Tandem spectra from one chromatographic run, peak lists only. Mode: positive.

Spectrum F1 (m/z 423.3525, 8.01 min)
81.071,2;
95.087,4;
109.102,3;
121.098,2;
123.113,3;
137.132,12;
149.131,4;
151.152,2;
163.143,2;
175.151,2;
177.165,3;
179.176,3;
189.165,3;
191.183,6;
201.166,3;
203.176,4;
205.196,4;
215.186,4;
217.193,4;
219.182,2;
227.174,2;
229.190,2;
233.196,2;
243.209,2;
245.217,1;
257.238,2;
273.221,2;
303.030,3;
341.200,2;
344.041,2;
395.373,11;
396.375,3;
405.354,5;
406.352,2;
407.367,2;
423.358,100

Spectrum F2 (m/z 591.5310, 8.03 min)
243.209,5;
261.221,40;
262.224,6;
309.044,2;
313.273,100;
314.281,12;
317.244,3;
335.259,74;
336.256,11;
573.490,47;
574.500,16;
575.496,4

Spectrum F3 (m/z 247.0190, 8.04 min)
69.034,4;
71.051,3;
77.038,5;
79.053,10;
91.055,29;
92.059,3;
93.069,89;
94.074,4;
97.064,18;
103.052,4;
105.070,31;
106.071,3;
107.085,14;
109.067,3;
116.059,4;
119.080,5;
120.098,2;
121.098,100;
122.107,7;
123.081,14;
129.072,3;
131.083,42;
132.097,3;
134.073,4;
139.118,5;
149.096,68;
150.102,7;
167.111,7;
177.168,2;
207.109,2;
230.188,2

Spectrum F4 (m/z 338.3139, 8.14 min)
81.067,4;
83.086,8;
95.085,6;
97.099,12;
100.075,3;
109.102,7;
111.115,10;
114.092,6;
121.103,4;
123.115,5;
125.132,4;
128.107,6;
135.115,8;
137.130,3;
139.109,3;
142.122,4;
149.131,9;
156.138,4;
163.146,5;
170.153,4;
177.165,3;
184.167,3;
198.182,3;
212.204,4;
226.219,3;
240.232,4;
254.245,4;
268.265,4;
282.281,3;
303.305,59;
304.307,8;
321.317,100;
322.323,15

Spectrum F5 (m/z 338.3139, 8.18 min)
69.068,5;
81.069,12;
83.082,16;
85.101,5;
95.083,13;
97.099,18;
100.079,6;
109.102,13;
111.118,20;
114.092,8;
121.103,9;
123.117,9;
125.137,8;
128.104,10;
135.115,10;
137.137,8;
139.114,8;
142.127,8;
149.136,16;
153.125,6;
163.141,7;
170.153,6;
177.163,7;
184.173,6;
195.175,5;
198.182,8;
212.204,9;
226.219,6;
240.238,7;
247.240,5;
254.251,6;
268.269,8;
303.305,67;
304.307,13;
321.313,100;
322.319,19

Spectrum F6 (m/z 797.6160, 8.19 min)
797.523,100

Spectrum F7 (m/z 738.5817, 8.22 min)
597.490,100;
598.496,25;
599.497,3

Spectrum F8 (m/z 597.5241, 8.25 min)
81.067,31;
121.105,23;
135.127,24;
149.131,44;
159.118,23;
189.131,35;
221.161,24;
263.242,85;
301.238,25;
319.259,100;
320.261,31;
382.358,31;
384.654,30;
390.252,24;
459.073,27;
518.377,23;
520.354,35;
526.472,26;
534.725,32;
556.237,31;
557.048,41;
561.146,23;
583.030,24

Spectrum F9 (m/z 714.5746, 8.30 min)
573.490,100;
574.495,26;
575.496,3

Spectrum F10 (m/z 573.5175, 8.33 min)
109.102,46;
239.240,77;
263.236,100;
313.277,51;
319.259,51;
384.806,47;
463.816,35

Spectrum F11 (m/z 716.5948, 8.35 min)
575.505,100;
576.507,28;
577.510,3

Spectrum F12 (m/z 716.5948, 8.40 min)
575.505,100;
576.507,28;
577.515,3

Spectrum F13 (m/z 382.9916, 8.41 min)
302.041,12;
303.052,100;
304.053,11

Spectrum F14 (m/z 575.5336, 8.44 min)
575.505,100

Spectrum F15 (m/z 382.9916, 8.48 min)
302.041,13;
303.048,100;
304.053,11

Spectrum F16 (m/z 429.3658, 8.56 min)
163.109,10;
165.088,100;
166.091,5;
205.123,4

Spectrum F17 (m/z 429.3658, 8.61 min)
163.112,14;
165.091,100;
166.094,9;
175.113,5;
191.109,4;
201.128,4;
205.126,10;
215.141,3;
219.139,7;
401.344,5;
411.358,6

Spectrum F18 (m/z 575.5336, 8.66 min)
245.224,65;
263.242,94;
281.247,66;
313.273,100;
355.077,76

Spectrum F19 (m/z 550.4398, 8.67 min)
119.089,10;
121.100,13;
145.096,19;
149.139,13;
159.118,12;
173.139,17;
174.131,10;
175.159,14;
177.185,11;
183.119,11;
185.135,13;
187.153,10;
209.137,12;
213.156,10;
219.179,11;
235.160,10;
239.228,13;
259.205,14;
261.102,10;
270.199,12;
289.201,13;
297.221,16;
344.257,11;
404.313,9;
415.297,10;
458.359,100;
459.354,38;
460.367,37;
461.382,9;
491.438,10;
495.269,80;
496.272,34;
531.474,10;
533.514,27;
534.498,13;
534.971,10

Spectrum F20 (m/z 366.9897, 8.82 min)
286.047,54;
287.055,100;
288.058,8

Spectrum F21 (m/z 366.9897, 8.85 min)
286.047,57;
287.055,100;
288.058,9

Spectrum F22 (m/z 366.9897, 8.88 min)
286.047,56;
287.055,100;
288.058,10

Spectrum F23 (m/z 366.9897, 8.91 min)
286.047,58;
287.055,100;
288.058,10

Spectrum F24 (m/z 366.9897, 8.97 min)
286.047,48;
287.052,100;
288.058,8

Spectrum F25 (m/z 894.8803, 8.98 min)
597.490,100;
599.507,76;
877.727,76;
878.727,43;
879.771,40

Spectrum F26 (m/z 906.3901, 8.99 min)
355.073,21;
429.090,30;
430.078,11;
904.595,12;
904.748,100

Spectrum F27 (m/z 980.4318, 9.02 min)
429.086,100

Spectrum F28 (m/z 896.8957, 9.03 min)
597.480,32;
598.496,43;
599.502,100;
600.500,30;
878.739,49;
879.734,66;
880.754,33;
894.763,42

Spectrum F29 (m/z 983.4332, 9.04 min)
429.081,47;
981.280,100

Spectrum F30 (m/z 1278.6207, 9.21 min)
1276.363,100

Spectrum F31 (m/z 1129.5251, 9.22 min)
355.069,100;
429.081,97

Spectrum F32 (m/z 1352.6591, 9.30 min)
429.098,6;
1350.380,100

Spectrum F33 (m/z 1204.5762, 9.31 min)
1202.339,100

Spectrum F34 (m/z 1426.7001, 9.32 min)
355.073,10;
429.094,8;
1424.404,100

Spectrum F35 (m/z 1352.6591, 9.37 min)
355.073,5;
429.094,5;
1350.380,100

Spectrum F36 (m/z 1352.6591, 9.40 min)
355.069,5;
1350.395,100

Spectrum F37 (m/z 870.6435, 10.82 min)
90.918,10;
396.171,18;
397.231,10;
424.521,11;
513.395,17;
527.820,14;
580.148,10;
617.175,10;
637.839,11;
663.374,10;
673.079,10;
710.662,15;
714.786,10;
735.020,12;
765.047,11;
786.967,12;
787.926,10;
802.524,100;
803.567,30;
804.107,12;
804.571,26;
817.776,13;
821.032,11;
822.956,11;
823.297,13;
826.135,13;
828.430,12;
831.088,14;
847.019,35;
848.669,15;
849.993,10;
852.589,10;
852.781,10;
860.662,23;
868.718,10;
868.983,15

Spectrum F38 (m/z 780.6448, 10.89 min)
184.073,100;
765.058,12

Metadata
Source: Dillenia philippinensis
MS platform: Xevo G2-S QTof
Study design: Water decoctions of plant biowaste (fruit peels, bark, leaves) were profiled by untargeted LC-MS/MS to find dye compounds. The design compares chemical profiles between plant species.
Preparation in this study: Fresh plant parts boiled in water (1:20 g/mL, 100 °C, 30 min), lyophilized, resuspended in 50:50 acetonitrile:water at 3 mg/mL; UPLC CSH Fluorophenyl column, positive ESI, Xevo G2-XS QTof, DDA.
Run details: extract: hot water (100 °C, 30 min); material: fruit peel water extract; latitude and longitude as deposited: 32.88 N, 117.23 W
Data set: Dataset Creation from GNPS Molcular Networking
